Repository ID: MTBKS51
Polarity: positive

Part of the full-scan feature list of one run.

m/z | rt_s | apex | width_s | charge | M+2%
146.169 | 42 | 2.5e2 | 5 | - | -
110.004 | 43 | 7.8e2 | 2 | - | -
223.993 | 43 | 5.3e2 | 4 | - | -
200.977 | 43 | 3.8e2 | 4 | - | -
111.014 | 43 | 2.9e2 | 4 | - | -
112.011 | 43 | 2.9e2 | 5 | - | -
182.968 | 43 | 2.8e2 | 4 | - | -
198.945 | 43 | 2.6e2 | 4 | 1 | -
128.024 | 43 | 2.1e2 | 4 | - | -
225.992 | 44 | 1.9e2 | 4 | - | -
114.104 | 45 | 4.2e2 | 3 | - | -
131.131 | 45 | 4.2e2 | 5 | - | -
320.871 | 46 | 6.4e2 | 2 | - | -
542.730 | 46 | 8.0e2 | 3 | - | -
458.773 | 46 | 6.2e2 | 3 | - | -
544.729 | 46 | 4.0e2 | 3 | - | -
460.772 | 46 | 3.2e2 | 3 | - | -
209.015 | 47 | 3.2e2 | 3 | - | -
290.851 | 47 | 2.1e3 | 3 | - | -
206.887 | 47 | 1.5e3 | 3 | - | -
122.927 | 47 | 1.0e3 | 3 | - | -
380.769 | 47 | 9.8e2 | 2 | - | -
716.609 | 47 | 7.3e2 | 2 | - | -
632.652 | 47 | 7.2e2 | 2 | - | -
292.853 | 47 | 7.0e2 | 3 | - | -
464.731 | 47 | 5.9e2 | 2 | - | -
548.692 | 47 | 5.5e2 | 3 | - | -
806.530 | 47 | 5.3e2 | 2 | - | -
638.612 | 47 | 4.9e2 | 3 | - | -
556.651 | 47 | 3.2e2 | 2 | - | -
884.528 | 47 | 3.2e2 | 2 | - | -
892.493 | 47 | 3.2e2 | 2 | - | -
1058.415 | 47 | 2.2e2 | 2 | - | -
968.488 | 47 | 2.0e2 | 2 | - | -
208.892 | 48 | 4.4e2 | 3 | - | -
251.035 | 49 | 1.3e3 | 3 | - | -
208.978 | 49 | 1.1e3 | 2 | - | -
181.966 | 49 | 6.6e2 | 2 | - | -
253.035 | 49 | 2.4e2 | 2 | - | -
210.978 | 49 | 2.1e2 | 2 | - | -
213.079 | 49 | 9.4e2 | 2 | - | -
185.037 | 50 | 1.8e3 | 2 | - | -
147.077 | 50 | 7.9e2 | 3 | - | -
130.047 | 50 | 7.5e2 | 4 | - | -
174.899 | 50 | 3.5e2 | 5 | - | -
104.104 | 51 | 7.0e2 | 5 | - | -
258.115 | 51 | 2.5e2 | 3 | - | -
148.065 | 52 | 4.1e2 | 4 | - | -
159.081 | 52 | 3.1e2 | 3 | - | -
214.065 | 52 | 2.9e2 | 3 | - | -
176.110 | 52 | 2.2e2 | 3 | - | -
302.032 | 55 | 3.9e2 | 4 | - | -
246.065 | 55 | 2.7e2 | 5 | - | -
458.189 | 55 | 5.2e2 | 2 | - | -
489.196 | 55 | 2.0e2 | 3 | - | -
117.077 | 55 | 1.9e2 | 2 | - | -
196.050 | 56 | 1.0e3 | 2 | - | -
383.083 | 56 | 4.1e2 | 4 | - | -
490.179 | 56 | 3.4e2 | 3 | - | -
723.191 | 56 | 3.3e2 | 2 | - | -
325.112 | 56 | 3.0e2 | 4 | - | -
438.058 | 56 | 2.9e2 | 2 | - | -
783.212 | 56 | 2.7e2 | 2 | - | -
584.126 | 56 | 2.3e2 | 2 | - | -
279.054 | 56 | 2.0e2 | 2 | - | -
818.125 | 56 | 2.0e2 | 2 | - | -
358.102 | 56 | 1.2e3 | 2 | - | -
396.056 | 56 | 9.5e2 | 4 | 1 | 19
476.012 | 56 | 8.6e2 | 2 | 1 | 26
664.115 | 56 | 4.9e2 | 3 | 1 | -
834.085 | 56 | 3.6e2 | 2 | 1 | -
175.117 | 56 | 2.5e2 | 3 | - | -
513.971 | 57 | 3.6e2 | 3 | 1 | 30
118.089 | 78 | 2.3e2 | 3 | 1 | -
308.078 | 87 | 2.1e3 | 5 | - | -
309.099 | 87 | 7.4e2 | 8 | - | -
179.052 | 88 | 4.4e2 | 7 | 1 | -
615.171 | 88 | 1.9e2 | 6 | 1 | 17
310.094 | 88 | 4.0e2 | 8 | - | -
745.135 | 89 | 2.1e2 | 6 | 1 | 25
196.050 | 94 | 6.4e2 | 6 | 1 | 12
358.101 | 94 | 5.2e2 | 5 | 1 | 13
411.011 | 94 | 2.3e2 | 7 | 1 | -
491.976 | 94 | 2.1e2 | 7 | - | -
332.135 | 110 | 9.1e2 | 4 | - | -
333.143 | 110 | 2.1e2 | 3 | 1 | -
484.119 | 112 | 2.3e2 | 4 | - | -
307.081 | 113 | 7.0e2 | 3 | 2 | -
613.158 | 113 | 4.5e2 | 4 | 1 | 17
308.088 | 113 | 2.3e2 | 3 | - | -
182.086 | 113 | 2.2e2 | 3 | - | -
132.104 | 118 | 2.6e2 | 4 | - | -
121.067 | 120 | 2.6e2 | 3 | 1 | -
132.104 | 123 | 2.9e2 | 3 | 1 | -
180.093 | 130 | 2.2e2 | 3 | - | -
538.128 | 138 | 5.9e2 | 3 | 1 | 16
146.065 | 142 | 1.9e2 | 4 | - | -
210.079 | 145 | 3.2e2 | 3 | 1 | -
240.053 | 153 | 6.0e2 | 2 | 1 | -
166.089 | 154 | 5.7e2 | 3 | - | -
384.120 | 158 | 2.0e2 | 3 | - | -
238.098 | 169 | 2.8e2 | 3 | - | -
400.150 | 169 | 2.3e2 | 3 | - | -
188.116 | 169 | 2.0e2 | 3 | - | -
158.966 | 181 | 2.0e2 | 71 | - | -
342.107 | 184 | 6.5e2 | 4 | 1 | 13
180.055 | 184 | 5.6e2 | 3 | - | -
324.096 | 184 | 3.6e2 | 3 | 1 | -
536.130 | 184 | 3.2e2 | 2 | 1 | -
395.018 | 184 | 3.2e2 | 4 | - | -
162.045 | 184 | 2.8e2 | 3 | - | -
475.980 | 184 | 2.8e2 | 4 | - | -
446.021 | 184 | 2.5e2 | 3 | 1 | 15
763.153 | 184 | 2.1e2 | 2 | 1 | -
132.052 | 184 | 2.0e2 | 3 | - | -
392.152 | 187 | 2.8e2 | 3 | - | -
188.074 | 193 | 4.7e2 | 3 | 1 | -
205.102 | 193 | 2.4e2 | 2 | - | -
369.114 | 199 | 1.1e3 | 3 | 1 | 9
817.169 | 199 | 4.6e2 | 3 | 1 | -
502.988 | 199 | 3.4e2 | 4 | 1 | -
422.026 | 199 | 2.6e2 | 4 | 1 | -
207.059 | 200 | 1.4e3 | 2 | - | -
862.218 | 200 | 7.3e2 | 3 | 1 | 28
130.067 | 200 | 4.7e2 | 4 | 1 | -
498.170 | 200 | 3.5e2 | 2 | - | -
208.069 | 200 | 2.8e2 | 3 | - | -
254.111 | 200 | 1.9e2 | 3 | - | -
414.161 | 200 | 1.7e3 | 3 | - | -
202.129 | 200 | 5.4e2 | 3 | 1 | -
415.169 | 200 | 4.3e2 | 2 | - | -
416.167 | 200 | 2.4e2 | 3 | - | -
253.117 | 200 | 2.4e2 | 2 | - | -
381.145 | 200 | 2.2e2 | 3 | - | -
207.068 | 205 | 2.0e2 | 3 | - | -
249.090 | 209 | 3.7e2 | 3 | - | -
773.209 | 223 | 3.5e2 | 3 | 1 | -
741.221 | 224 | 1.4e3 | 3 | 1 | 11
595.167 | 224 | 3.3e2 | 3 | - | -
441.049 | 229 | 3.0e2 | 3 | 1 | 11
795.231 | 229 | 2.8e2 | 3 | 1 | -
790.272 | 229 | 2.6e2 | 3 | 1 | -
664.109 | 229 | 4.1e2 | 3 | - | -
208.077 | 229 | 3.5e2 | 3 | - | -
440.044 | 229 | 3.4e2 | 5 | - | -
635.154 | 229 | 3.3e2 | 3 | 1 | -
665.115 | 229 | 3.1e2 | 3 | - | -
386.125 | 229 | 3.0e2 | 3 | - | -
404.157 | 229 | 2.9e2 | 3 | - | -
827.169 | 229 | 2.8e2 | 3 | - | -
607.141 | 229 | 2.6e2 | 2 | 2 | -
387.130 | 229 | 2.5e2 | 3 | - | -
226.087 | 229 | 2.2e2 | 3 | - | -
399.124 | 231 | 6.4e2 | 3 | 1 | -
237.074 | 231 | 5.0e2 | 3 | 1 | -
160.080 | 231 | 3.1e2 | 3 | 1 | -
193.131 | 234 | 2.1e2 | 3 | 1 | -
404.159 | 237 | 3.2e2 | 3 | - | -
757.217 | 238 | 2.1e3 | 3 | 1 | 12
207.069 | 238 | 4.5e2 | 3 | - | -
225.081 | 238 | 2.6e2 | 3 | - | -
207.144 | 240 | 3.2e2 | 3 | 1 | -
193.053 | 250 | 4.9e2 | 3 | 1 | -
325.059 | 251 | 3.4e2 | 3 | - | -
326.065 | 251 | 2.2e2 | 3 | - | -
595.165 | 255 | 1.0e3 | 3 | 1 | 7
236.185 | 260 | 5.7e2 | 4 | - | -
235.559 | 260 | 2.0e2 | 2 | - | -
130.069 | 266 | 1.9e2 | 3 | 1 | -
399.125 | 266 | 5.9e2 | 3 | 1 | -
237.074 | 266 | 5.3e2 | 3 | - | -
160.079 | 266 | 4.2e2 | 4 | 1 | -
799.339 | 267 | 2.0e2 | 3 | 1 | 16
207.143 | 273 | 3.0e2 | 3 | - | -
579.169 | 276 | 2.2e3 | 3 | 1 | 8
433.114 | 276 | 1.0e3 | 3 | 1 | 6
1075.157 | 292 | 1.1e3 | 3 | 1 | 28
340.081 | 292 | 8.7e2 | 4 | - | -
735.083 | 292 | 7.6e2 | 3 | 1 | 25
1415.236 | 292 | 5.9e2 | 3 | 1 | 40
208.077 | 292 | 5.8e2 | 4 | 1 | -
1045.198 | 292 | 5.0e2 | 3 | 1 | 21
341.088 | 292 | 4.7e2 | 3 | 1 | -
698.191 | 292 | 4.6e2 | 3 | 1 | -
1074.152 | 292 | 3.6e2 | 3 | - | -
225.081 | 292 | 3.5e2 | 4 | - | -
323.081 | 292 | 3.4e2 | 3 | - | -
358.116 | 292 | 3.3e2 | 3 | - | -
207.486 | 292 | 3.2e2 | 3 | - | -
705.123 | 292 | 3.0e2 | 4 | 1 | 12
703.149 | 292 | 2.8e2 | 2 | 1 | -
734.079 | 292 | 2.1e2 | 4 | - | -
647.124 | 293 | 1.4e3 | 4 | 1 | 12
175.044 | 293 | 2.8e2 | 4 | 1 | -
512.206 | 293 | 2.7e2 | 4 | - | -
679.146 | 293 | 2.0e2 | 3 | 1 | -
325.061 | 293 | 2.2e2 | 4 | 1 | -
813.147 | 294 | 4.6e2 | 3 | 1 | 28
239.097 | 294 | 4.5e2 | 4 | 1 | -
436.183 | 294 | 7.5e2 | 4 | 1 | -
